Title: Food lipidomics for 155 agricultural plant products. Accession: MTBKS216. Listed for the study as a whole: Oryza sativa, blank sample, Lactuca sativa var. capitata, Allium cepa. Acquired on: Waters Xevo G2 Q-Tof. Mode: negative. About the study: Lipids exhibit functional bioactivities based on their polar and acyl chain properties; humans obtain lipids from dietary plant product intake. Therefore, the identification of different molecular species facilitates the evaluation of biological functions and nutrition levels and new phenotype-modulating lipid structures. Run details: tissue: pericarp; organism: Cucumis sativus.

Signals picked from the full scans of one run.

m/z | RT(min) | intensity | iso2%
383.3929 | 4.95 | 2.6e2 | -
928.5066 | 4.95 | 2.2e2 | -
671.4744 | 4.96 | 6.2e2 | -
694.4552 | 4.96 | 3.0e2 | -
975.5283 | 4.96 | 2.0e2 | -
987.5008 | 4.96 | 3.5e2 | -
886.6761 | 4.96 | 3.1e2 | -
975.7197 | 4.96 | 5.0e2 | -
925.4986 | 4.96 | 4.9e2 | -
954.5294 | 4.96 | 4.1e2 | -
861.6286 | 4.97 | 6.6e2 | -
824.5536 | 4.97 | 5.0e2 | -
137.0137 | 4.97 | 3.0e2 | -
144.8840 | 4.97 | 3.1e2 | -
106.0439 | 4.97 | 2.8e2 | -
800.5499 | 4.98 | 6.1e2 | -
695.4698 | 4.98 | 5.5e2 | -
1049.4986 | 4.98 | 3.5e2 | -
819.5516 | 4.98 | 3.3e2 | -
902.6230 | 4.98 | 3.0e2 | -
835.6175 | 4.98 | 2.5e2 | -
1051.5376 | 4.98 | 2.3e2 | -
987.4900 | 4.98 | 5.2e2 | -
1000.5292 | 4.98 | 3.3e2 | -
848.5873 | 4.98 | 2.5e2 | -
683.4675 | 4.98 | 2.1e2 | -
974.7207 | 4.99 | 5.0e2 | -
796.6444 | 4.99 | 3.3e2 | -
1111.5045 | 4.99 | 3.2e2 | -
886.6772 | 4.99 | 3.0e2 | -
670.4596 | 4.99 | 2.9e2 | -
860.6504 | 4.99 | 4.8e2 | -
801.5695 | 4.99 | 2.4e2 | -
820.5661 | 5.00 | 3.3e2 | -
814.5626 | 5.00 | 2.9e2 | -
1012.5534 | 5.00 | 3.1e2 | -
956.6120 | 5.01 | 4.1e2 | -
696.4763 | 5.01 | 3.1e2 | -
828.5742 | 5.01 | 4.9e2 | -
144.8826 | 5.01 | 4.0e2 | -
1014.5218 | 5.01 | 3.7e2 | -
461.4079 | 5.01 | 3.6e2 | -
826.5645 | 5.01 | 2.6e2 | -
693.4514 | 5.02 | 6.9e2 | -
855.5928 | 5.02 | 6.6e2 | -
691.4365 | 5.02 | 6.3e2 | -
695.4635 | 5.02 | 4.7e2 | -
142.8836 | 5.02 | 3.4e2 | -
134.0363 | 5.02 | 2.4e2 | -
849.6009 | 5.02 | 2.0e2 | -
783.5829 | 5.02 | 2.7e2 | -
814.5491 | 5.02 | 2.6e2 | -
800.5433 | 5.03 | 6.3e2 | -
826.5727 | 5.03 | 3.3e2 | -
1015.5293 | 5.03 | 2.3e2 | -
892.6547 | 5.03 | 5.6e2 | -
855.6055 | 5.03 | 4.4e2 | -
844.6136 | 5.03 | 3.8e2 | -
986.5379 | 5.03 | 3.7e2 | -
961.5011 | 5.03 | 2.0e2 | -
782.5702 | 5.03 | 6.6e2 | -
822.5451 | 5.03 | 3.4e2 | -
694.4616 | 5.03 | 3.4e2 | -
946.5994 | 5.03 | 2.4e2 | -
816.5857 | 5.04 | 4.1e2 | -
804.5712 | 5.04 | 2.5e2 | -
802.5650 | 5.04 | 5.9e2 | -
867.6400 | 5.04 | 5.7e2 | -
927.6328 | 5.04 | 4.6e2 | -
956.5373 | 5.04 | 4.5e2 | -
926.6386 | 5.04 | 4.3e2 | -
972.5094 | 5.04 | 3.7e2 | -
1008.4913 | 5.04 | 2.7e2 | -
142.8870 | 5.04 | 2.4e2 | -
868.5265 | 5.04 | 2.2e2 | -
137.0128 | 5.04 | 2.0e2 | -
195.8096 | 5.05 | 4.4e2 | -
159.9769 | 5.05 | 4.2e2 | -
913.6773 | 5.05 | 3.9e2 | -
485.2819 | 5.05 | 2.1e2 | -
951.5218 | 5.05 | 5.5e2 | -
838.5704 | 5.05 | 2.6e2 | -
893.6680 | 5.06 | 5.8e2 | -
855.5510 | 5.06 | 3.6e2 | -
693.4593 | 5.06 | 6.4e2 | -
1011.5630 | 5.06 | 3.1e2 | -
772.5816 | 5.07 | 6.1e2 | -
1043.6998 | 5.07 | 6.0e2 | 38
109.0437 | 5.07 | 6.0e2 | -
876.6712 | 5.07 | 5.8e2 | -
868.5467 | 5.07 | 2.9e2 | -
946.6082 | 5.07 | 2.3e2 | -
855.5939 | 5.08 | 5.3e2 | -
800.5610 | 5.08 | 4.0e2 | -
952.5125 | 5.08 | 3.6e2 | -
1600.2290 | 5.08 | 3.1e2 | -
1033.6822 | 5.08 | 2.5e2 | -
485.2936 | 5.08 | 2.3e2 | -
989.6602 | 5.08 | 4.0e2 | -
993.5361 | 5.08 | 2.4e2 | -
